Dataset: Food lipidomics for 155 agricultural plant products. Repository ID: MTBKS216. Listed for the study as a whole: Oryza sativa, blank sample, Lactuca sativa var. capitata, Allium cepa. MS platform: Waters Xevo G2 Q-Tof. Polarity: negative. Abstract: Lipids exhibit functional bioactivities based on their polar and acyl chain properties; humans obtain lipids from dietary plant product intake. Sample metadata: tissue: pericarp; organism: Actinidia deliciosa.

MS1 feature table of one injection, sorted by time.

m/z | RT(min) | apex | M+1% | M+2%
219.846 | 13.06 | 4.3e2 | - | -
106.042 | 13.06 | 1.3e2 | - | -
109.037 | 13.06 | 5.4e2 | - | -
146.963 | 13.07 | 1.7e2 | - | -
111.009 | 13.07 | 3.0e2 | - | -
324.716 | 13.07 | 2.1e2 | - | -
320.714 | 13.08 | 5.6e2 | - | -
109.041 | 13.08 | 5.7e2 | - | -
221.843 | 13.09 | 3.1e2 | - | -
162.840 | 13.09 | 2.9e2 | - | -
142.882 | 13.09 | 2.0e2 | - | -
107.023 | 13.09 | 1.5e2 | - | -
182.838 | 13.09 | 1.1e2 | - | -
174.962 | 13.09 | 2.6e2 | - | -
155.953 | 13.11 | 2.2e2 | - | -
322.717 | 13.12 | 4.3e2 | - | -
130.965 | 13.12 | 1.6e2 | - | -
318.713 | 13.13 | 2.1e2 | - | -
121.040 | 13.13 | 1.3e2 | - | -
136.053 | 13.13 | 1.7e2 | - | -
219.847 | 13.14 | 5.3e2 | - | -
100.932 | 13.15 | 2.5e2 | - | -
188.972 | 13.15 | 1.3e2 | - | -
133.012 | 13.18 | 2.0e2 | - | -
221.842 | 13.20 | 4.9e2 | - | -
162.838 | 13.20 | 1.8e2 | - | -
144.882 | 13.21 | 1.8e2 | - | -
142.884 | 13.21 | 1.8e2 | - | -
322.710 | 13.22 | 4.2e2 | - | -
107.021 | 13.22 | 2.2e2 | - | -
320.719 | 13.22 | 4.2e2 | - | -
130.967 | 13.22 | 1.8e2 | - | -
123.057 | 13.23 | 1.3e2 | - | -
107.027 | 13.23 | 3.3e2 | - | -
137.010 | 13.23 | 1.9e2 | - | -
121.039 | 13.24 | 3.5e2 | - | -
320.722 | 13.25 | 4.1e2 | - | -
148.049 | 13.27 | 1.3e2 | - | -
155.953 | 13.27 | 4.2e2 | - | -
187.863 | 13.29 | 2.0e2 | - | -
136.052 | 13.29 | 2.2e2 | - | -
155.950 | 13.31 | 2.7e2 | - | -
199.942 | 13.31 | 1.2e2 | - | -
144.880 | 13.32 | 2.9e2 | - | -
134.867 | 13.32 | 2.1e2 | - | -
255.825 | 13.32 | 1.8e2 | - | -
210.950 | 13.33 | 1.0e2 | - | -
155.953 | 13.34 | 2.4e2 | - | -
134.037 | 13.35 | 1.5e2 | - | -
219.848 | 13.36 | 2.6e2 | - | -
320.717 | 13.36 | 3.5e2 | - | -
130.039 | 13.37 | 1.7e2 | - | -
318.720 | 13.37 | 1.5e2 | - | -
109.039 | 13.37 | 5.0e2 | - | -
324.713 | 13.37 | 2.8e2 | - | -
133.011 | 13.38 | 2.0e2 | - | -
111.008 | 13.39 | 5.0e2 | - | -
199.940 | 13.40 | 2.4e2 | - | -
121.043 | 13.40 | 2.1e2 | - | -
187.862 | 13.40 | 1.4e2 | - | -
132.869 | 13.40 | 2.3e2 | - | -
488.867 | 13.41 | 1.5e2 | - | -
131.034 | 13.42 | 1.5e2 | - | -
144.884 | 13.42 | 3.6e2 | - | -
182.837 | 13.43 | 1.4e2 | - | -
320.715 | 13.44 | 4.0e2 | - | -
142.885 | 13.44 | 1.3e2 | - | -
192.023 | 13.45 | 1.3e2 | - | -
132.865 | 13.45 | 2.9e2 | - | -
136.863 | 13.45 | 1.4e2 | - | -
109.044 | 13.46 | 2.0e2 | - | -
187.863 | 13.47 | 1.8e2 | - | -
109.035 | 13.48 | 4.6e2 | - | -
133.012 | 13.48 | 2.4e2 | - | -
182.833 | 13.48 | 1.0e2 | - | -
134.865 | 13.50 | 3.8e2 | - | -
219.846 | 13.50 | 3.6e2 | - | -
324.713 | 13.50 | 2.9e2 | - | -
136.862 | 13.50 | 1.6e2 | - | -
109.043 | 13.50 | 4.6e2 | - | -
111.010 | 13.51 | 5.2e2 | - | -
221.841 | 13.52 | 3.9e2 | - | -
279.905 | 13.52 | 1.2e2 | - | -
109.037 | 13.52 | 2.1e2 | - | -
160.843 | 13.52 | 1.1e2 | - | -
155.951 | 13.53 | 2.6e2 | - | -
276.738 | 13.53 | 1.6e2 | - | -
134.862 | 13.54 | 3.8e2 | - | -
276.747 | 13.55 | 1.4e2 | - | -
106.041 | 13.55 | 1.3e2 | - | -
255.821 | 13.55 | 1.2e2 | - | -
221.847 | 13.56 | 2.6e2 | - | -
142.880 | 13.57 | 2.3e2 | - | -
162.842 | 13.58 | 2.5e2 | - | -
219.849 | 13.58 | 1.8e2 | - | -
155.955 | 13.58 | 2.8e2 | - | -
123.059 | 13.58 | 1.8e2 | - | -
180.921 | 13.58 | 5.0e2 | - | -
197.808 | 13.58 | 1.8e2 | - | -
144.882 | 13.58 | 1.8e2 | - | -
107.024 | 13.59 | 1.5e2 | - | -
111.007 | 13.60 | 5.2e2 | - | -
141.868 | 13.60 | 1.0e2 | - | -
109.039 | 13.60 | 4.9e2 | - | -
182.834 | 13.62 | 1.8e2 | - | -
162.840 | 13.62 | 1.8e2 | - | -
199.948 | 13.63 | 2.2e2 | - | -
109.041 | 13.63 | 4.7e2 | - | -
192.023 | 13.63 | 1.4e2 | - | -
278.740 | 13.64 | 1.4e2 | - | -
155.951 | 13.65 | 4.3e2 | - | -
324.714 | 13.65 | 1.3e2 | - | -
197.814 | 13.65 | 1.1e2 | - | -
221.845 | 13.65 | 2.8e2 | - | -
102.949 | 13.65 | 1.3e2 | - | -
106.039 | 13.66 | 1.6e2 | - | -
182.923 | 13.66 | 2.2e2 | - | -
100.934 | 13.67 | 2.6e2 | - | -
142.884 | 13.67 | 2.0e2 | - | -
182.839 | 13.67 | 1.7e2 | - | -
136.052 | 13.68 | 1.2e2 | - | -
221.841 | 13.68 | 4.2e2 | - | -
178.977 | 13.69 | 2.1e2 | - | -
134.866 | 13.69 | 4.4e2 | - | -
219.843 | 13.70 | 3.6e2 | - | -
123.060 | 13.70 | 1.3e2 | - | -
102.947 | 13.70 | 1.2e2 | - | -
322.713 | 13.71 | 2.5e2 | - | -
286.756 | 13.71 | 1.3e2 | - | -
199.939 | 13.72 | 1.8e2 | - | -
144.882 | 13.72 | 5.6e2 | - | -
119.025 | 13.72 | 2.0e2 | - | -
320.713 | 13.73 | 4.3e2 | - | -
210.949 | 13.73 | 3.1e2 | - | -
155.953 | 13.73 | 2.3e2 | - | -
137.008 | 13.73 | 1.6e2 | - | -
132.867 | 13.74 | 4.1e2 | - | -
199.941 | 13.74 | 3.6e2 | - | -
136.863 | 13.74 | 1.6e2 | - | -
160.844 | 13.74 | 2.4e2 | - | -
133.009 | 13.74 | 1.4e2 | - | -
100.935 | 13.75 | 1.6e2 | - | -
174.958 | 13.75 | 1.7e2 | - | -
276.746 | 13.75 | 1.4e2 | - | -
318.718 | 13.75 | 1.5e2 | - | -
303.938 | 13.76 | 1.6e2 | - | -
148.051 | 13.76 | 1.2e2 | - | -
162.843 | 13.76 | 1.2e2 | - | -
142.881 | 13.77 | 1.6e2 | - | -
100.931 | 13.77 | 1.2e2 | - | -
219.845 | 13.79 | 4.2e2 | - | -
107.024 | 13.79 | 2.5e2 | - | -
137.009 | 13.79 | 2.4e2 | - | -
106.039 | 13.79 | 1.6e2 | - | -
219.849 | 13.80 | 3.2e2 | - | -
134.864 | 13.80 | 2.8e2 | - | -
278.735 | 13.80 | 1.6e2 | - | -
197.807 | 13.81 | 2.4e2 | - | -
144.881 | 13.81 | 1.9e2 | - | -
122.037 | 13.81 | 1.6e2 | - | -
107.027 | 13.82 | 3.4e2 | - | -
173.004 | 13.83 | 1.7e2 | - | -
180.924 | 13.83 | 4.4e2 | - | -
142.884 | 13.83 | 1.6e2 | - | -
146.967 | 13.83 | 1.5e2 | - | -
155.953 | 13.83 | 3.7e2 | - | -
115.003 | 13.83 | 2.5e2 | - | -
221.843 | 13.84 | 3.8e2 | - | -
109.040 | 13.85 | 5.0e2 | - | -
106.041 | 13.85 | 1.9e2 | - | -
107.027 | 13.85 | 1.8e2 | - | -
324.711 | 13.86 | 3.8e2 | - | -
322.713 | 13.86 | 3.2e2 | - | -
197.812 | 13.86 | 1.9e2 | - | -
182.836 | 13.86 | 1.4e2 | - | -
142.880 | 13.86 | 1.4e2 | - | -
279.905 | 13.87 | 2.0e2 | - | -
147.941 | 13.88 | 2.0e2 | - | -
102.952 | 13.89 | 1.1e2 | - | -
106.042 | 13.89 | 3.1e2 | - | -
169.874 | 13.90 | 3.8e2 | - | -
206.970 | 13.90 | 1.9e2 | - | -
210.950 | 13.91 | 2.4e2 | - | -
318.719 | 13.92 | 2.5e2 | - | -
162.838 | 13.92 | 1.8e2 | - | -
132.871 | 13.93 | 3.6e2 | - | -
195.813 | 13.93 | 1.5e2 | - | -
144.885 | 13.94 | 1.4e2 | - | -
219.845 | 13.95 | 4.8e2 | - | -
320.716 | 13.95 | 3.0e2 | - | -
133.015 | 13.95 | 2.1e2 | - | -
210.943 | 13.95 | 1.3e2 | - | -
278.737 | 13.96 | 2.5e2 | - | -
142.883 | 13.96 | 2.0e2 | - | -
106.043 | 13.96 | 1.9e2 | - | -
132.867 | 13.97 | 3.2e2 | - | -
137.010 | 13.97 | 1.3e2 | - | -
255.826 | 13.98 | 3.0e2 | - | -
195.812 | 13.99 | 1.5e2 | - | -
488.874 | 13.99 | 1.5e2 | - | -
197.811 | 13.99 | 3.3e2 | - | -
124.053 | 13.99 | 1.6e2 | - | -
199.942 | 14.00 | 2.4e2 | - | -
169.874 | 14.00 | 1.8e2 | - | -
121.041 | 14.00 | 1.1e2 | - | -
155.951 | 14.01 | 1.8e2 | - | -
320.718 | 14.01 | 3.3e2 | - | -
180.925 | 14.01 | 2.0e2 | - | -
134.037 | 14.01 | 1.7e2 | - | -
133.043 | 14.02 | 1.4e2 | - | -
136.047 | 14.02 | 1.2e2 | - | -
182.842 | 14.02 | 1.8e2 | - | -
137.007 | 14.03 | 1.8e2 | - | -
136.862 | 14.03 | 1.6e2 | - | -
111.010 | 14.04 | 5.6e2 | - | -
144.876 | 14.04 | 3.1e2 | - | -
134.866 | 14.04 | 2.6e2 | - | -
219.847 | 14.05 | 4.8e2 | - | -
341.050 | 14.05 | 1.6e2 | - | -
142.880 | 14.05 | 3.8e2 | - | -
322.711 | 14.05 | 2.6e2 | - | -
107.027 | 14.05 | 2.1e2 | - | -
169.874 | 14.05 | 1.4e2 | - | -
182.920 | 14.07 | 1.5e2 | - | -
255.819 | 14.07 | 1.3e2 | - | -
206.974 | 14.07 | 3.2e2 | - | -
221.845 | 14.08 | 3.9e2 | - | -
134.865 | 14.08 | 2.3e2 | - | -
130.042 | 14.08 | 1.8e2 | - | -
199.937 | 14.08 | 1.7e2 | - | -
121.044 | 14.08 | 1.6e2 | - | -
276.740 | 14.08 | 3.4e2 | - | -
132.869 | 14.09 | 2.7e2 | - | -
155.952 | 14.10 | 2.3e2 | - | -
255.824 | 14.10 | 1.8e2 | - | -
137.012 | 14.10 | 1.7e2 | - | -
134.037 | 14.10 | 1.4e2 | - | -
199.944 | 14.11 | 2.3e2 | - | -
192.022 | 14.11 | 1.1e2 | - | -
281.903 | 14.11 | 1.1e2 | - | -
322.717 | 14.12 | 4.7e2 | - | -
111.008 | 14.13 | 5.3e2 | - | -
100.932 | 14.13 | 2.1e2 | - | -
257.817 | 14.14 | 1.3e2 | - | -
155.946 | 14.15 | 2.6e2 | - | -
279.909 | 14.15 | 1.2e2 | - | -
221.839 | 14.15 | 3.4e2 | - | -
197.806 | 14.15 | 2.3e2 | - | -
178.979 | 14.16 | 1.5e2 | - | -
134.863 | 14.16 | 2.8e2 | - | -
144.882 | 14.17 | 2.7e2 | - | -
322.718 | 14.17 | 2.5e2 | - | -
219.845 | 14.18 | 5.5e2 | - | -
255.823 | 14.18 | 2.7e2 | - | -
155.952 | 14.19 | 2.1e2 | - | -
107.022 | 14.19 | 1.3e2 | - | -
180.923 | 14.20 | 1.8e2 | - | -
132.866 | 14.20 | 3.0e2 | - | -
221.840 | 14.20 | 2.6e2 | - | -
276.741 | 14.20 | 1.3e2 | - | -
219.848 | 14.22 | 4.5e2 | - | -
206.975 | 14.22 | 2.3e2 | - | -
279.905 | 14.22 | 1.7e2 | - | -
121.038 | 14.23 | 2.0e2 | - | -
324.716 | 14.24 | 2.0e2 | - | -
107.027 | 14.24 | 1.6e2 | - | -
197.811 | 14.24 | 1.2e2 | - | -
195.811 | 14.25 | 1.8e2 | - | -
192.023 | 14.25 | 1.4e2 | - | -
106.041 | 14.26 | 2.1e2 | - | -
160.845 | 14.26 | 1.1e2 | - | -
324.711 | 14.27 | 1.9e2 | - | -
137.010 | 14.27 | 1.2e2 | - | -
255.822 | 14.27 | 2.2e2 | - | -
210.947 | 14.28 | 3.5e2 | - | -
279.904 | 14.28 | 2.2e2 | - | -
320.718 | 14.28 | 3.7e2 | - | -
197.806 | 14.30 | 2.4e2 | - | -
199.940 | 14.30 | 2.1e2 | - | -
144.884 | 14.30 | 1.8e2 | - | -
109.041 | 14.30 | 5.4e2 | - | -
134.867 | 14.30 | 3.6e2 | - | -
324.708 | 14.30 | 1.6e2 | - | -
320.712 | 14.31 | 4.2e2 | - | -
142.880 | 14.31 | 2.0e2 | - | -
199.942 | 14.32 | 2.7e2 | - | -
197.810 | 14.32 | 1.8e2 | - | -
111.009 | 14.33 | 3.9e2 | - | -
322.714 | 14.34 | 4.6e2 | - | -
257.818 | 14.34 | 2.5e2 | - | -
279.910 | 14.34 | 2.1e2 | - | -
132.866 | 14.34 | 1.7e2 | - | -
221.845 | 14.35 | 4.3e2 | - | -
132.870 | 14.36 | 1.5e2 | - | -
261.894 | 14.37 | 1.8e2 | - | -
109.040 | 14.38 | 4.4e2 | - | -
142.881 | 14.38 | 2.2e2 | - | -
147.942 | 14.39 | 1.3e2 | - | -
206.972 | 14.39 | 1.9e2 | - | -
100.935 | 14.39 | 1.7e2 | - | -
197.805 | 14.40 | 1.8e2 | - | -
182.836 | 14.40 | 1.2e2 | - | -
134.036 | 14.40 | 1.9e2 | - | -
121.038 | 14.41 | 1.0e2 | - | -
111.010 | 14.41 | 4.4e2 | - | -
320.721 | 14.41 | 3.1e2 | - | -
257.819 | 14.41 | 1.4e2 | - | -
132.864 | 14.42 | 2.1e2 | - | -
219.853 | 14.44 | 3.2e2 | - | -
195.809 | 14.44 | 2.8e2 | - | -
263.887 | 14.44 | 1.3e2 | - | -
322.713 | 14.44 | 3.7e2 | - | -
324.718 | 14.45 | 1.4e2 | - | -
173.013 | 14.46 | 2.0e2 | - | -
160.844 | 14.47 | 4.1e2 | - | -
219.849 | 14.47 | 4.8e2 | - | -
210.948 | 14.49 | 2.4e2 | - | -
